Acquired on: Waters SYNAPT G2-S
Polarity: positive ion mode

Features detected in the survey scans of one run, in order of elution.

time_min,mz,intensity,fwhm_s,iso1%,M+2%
0.41,279.089,2.5e2,2,-,-
0.41,172.975,2.3e2,2,-,-
0.41,214.915,3.2e2,2,-,-
0.42,133.925,3.7e2,1,-,-
0.44,98.960,4.0e2,1,-,-
0.49,131.929,5.1e2,7,-,-
0.51,279.089,3.4e2,6,-,-
0.51,131.949,2.7e2,1,-,-
0.52,139.986,2.9e2,1,-,-
0.54,141.959,3.2e2,1,-,-
0.55,141.956,3.9e2,3,-,-
0.56,115.957,2.7e2,1,-,-
0.57,133.925,3.1e2,1,-,-
0.57,102.012,2.8e2,6,-,-
0.58,125.985,3.3e2,6,-,-
0.59,115.956,3.2e2,2,-,-
0.60,72.936,2.4e2,1,-,-
0.61,127.979,2.2e2,1,-,-
0.62,171.147,2.6e2,1,-,-
0.62,131.949,2.2e2,4,-,-
0.64,279.090,3.0e2,2,-,-
0.65,72.937,2.6e2,2,-,-
0.65,133.928,2.8e2,1,-,-
0.66,126.971,4.1e2,9,-,-
0.66,126.970,3.5e2,3,-,-
0.71,171.147,2.8e2,3,-,-
0.72,133.926,2.6e2,1,-,-
0.73,171.149,2.2e2,1,-,-
0.73,279.088,4.8e2,2,-,-
0.73,230.887,2.3e2,2,-,-
0.76,214.914,2.9e2,6,-,-
0.77,98.961,3.9e2,2,-,-
0.79,102.012,3.7e2,3,-,-
0.80,131.929,5.2e2,4,-,-
0.80,133.927,2.9e2,2,-,-
0.83,448.488,2.6e2,2,-,-
0.83,171.148,2.6e2,2,-,-
0.83,359.196,2.3e2,1,-,-
0.84,279.089,3.8e2,1,-,-
0.84,115.957,2.7e2,7,-,-
